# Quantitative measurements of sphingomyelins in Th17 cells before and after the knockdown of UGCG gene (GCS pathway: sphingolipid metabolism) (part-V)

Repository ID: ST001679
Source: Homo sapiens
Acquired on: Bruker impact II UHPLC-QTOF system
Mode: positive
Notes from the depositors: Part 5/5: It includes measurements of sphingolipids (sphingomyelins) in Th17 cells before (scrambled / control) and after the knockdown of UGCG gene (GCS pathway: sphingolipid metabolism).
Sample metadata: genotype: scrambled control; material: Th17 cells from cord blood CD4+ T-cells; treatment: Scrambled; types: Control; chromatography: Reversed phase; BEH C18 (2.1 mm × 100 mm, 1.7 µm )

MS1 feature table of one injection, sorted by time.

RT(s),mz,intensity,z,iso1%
476,875.691,8.0e2,-,-
476,679.538,8.0e2,-,-
476,691.561,4.5e3,1,52
476,773.603,3.7e3,1,60
476,288.057,3.2e3,1,23
476,425.397,2.6e3,1,33
476,752.673,2.4e3,1,53
476,701.602,2.2e3,1,54
476,367.334,1.9e3,-,-
476,696.683,1.4e3,1,51
476,757.629,1.2e3,1,60
476,1128.304,1.1e3,-,-
476,430.179,1.1e3,-,-
476,569.433,1.1e3,-,-
476,509.490,9.6e2,-,-
476,783.644,8.7e2,-,-
476,741.539,8.1e2,-,-
477,799.618,2.5e3,1,62
477,571.428,1.1e3,-,-
477,747.587,3.3e3,1,55
477,507.511,2.9e3,1,34
477,726.658,1.9e3,1,67
477,747.621,1.6e3,1,65
477,804.702,8.5e2,-,-
478,874.722,2.6e3,1,56
478,481.496,2.3e3,-,-
478,466.250,1.0e3,-,-
478,498.522,8.0e2,-,-
478,917.693,4.7e3,1,54
478,530.170,1.8e3,-,-
478,825.633,1.4e3,1,53
478,319.283,1.2e3,-,-
478,832.566,1.1e3,1,56
478,902.726,8.2e2,-,-
478,703.507,7.9e2,-,-
479,409.200,4.6e3,-,-
479,896.765,2.4e3,1,72
479,257.246,1.1e3,-,-
479,355.261,9.4e2,-,-
479,726.694,9.2e2,-,-
479,838.406,8.7e2,-,-
479,706.506,8.3e2,-,-
480,502.371,1.3e3,-,-
480,469.391,8.6e2,-,-
480,570.455,2.5e3,-,-
480,1069.339,1.6e3,1,99
480,1068.339,1.3e3,-,-
480,857.379,8.9e2,-,-
481,573.486,1.8e3,1,57
481,875.698,1.1e3,1,56
481,841.406,1.0e3,-,-
481,865.664,3.3e3,1,60
481,547.470,2.3e3,1,40
481,599.501,2.2e3,1,42
481,719.521,2.0e3,1,51
481,391.335,1.4e3,-,-
481,625.517,1.4e3,1,58
481,935.879,9.8e2,-,-
481,839.406,9.1e2,-,-
481,705.508,7.8e2,-,-
482,818.720,5.7e3,1,56
482,891.670,2.8e3,1,57
482,844.736,2.1e3,1,70
482,849.692,1.0e3,1,77
482,692.538,8.7e2,-,-
482,491.306,8.0e2,-,-
482,837.600,2.1e3,1,56
482,769.402,1.3e3,-,-
482,863.617,1.2e3,1,73
482,906.683,8.8e2,-,-
483,823.676,2.3e3,1,60
483,870.741,1.9e3,1,69
483,521.527,1.2e3,-,-
483,738.548,8.9e2,-,-
483,471.206,8.8e2,-,-
483,659.510,8.6e2,-,-
483,447.345,7.6e2,-,-
483,811.584,4.3e3,1,51
483,521.455,9.6e2,-,-
483,893.681,7.9e2,-,-
484,660.663,1.9e3,1,52
484,677.544,9.6e2,-,-
484,412.197,7.8e2,-,-
484,678.673,7.8e2,-,-
484,855.379,7.7e2,-,-
484,499.312,7.7e2,-,-
484,842.655,7.6e2,-,-
484,363.075,1.3e3,-,-
484,905.680,1.3e3,-,-
484,941.798,1.0e3,-,-
484,1200.902,9.3e2,1,71
484,293.016,8.6e2,-,-
484,700.655,8.2e2,-,-
484,289.059,7.9e2,-,-
484,371.240,7.6e2,-,-
485,710.699,1.1e3,-,-
485,826.596,9.2e2,-,-
485,971.725,1.0e3,-,-
485,604.601,9.7e2,-,-
485,344.226,9.6e2,-,-
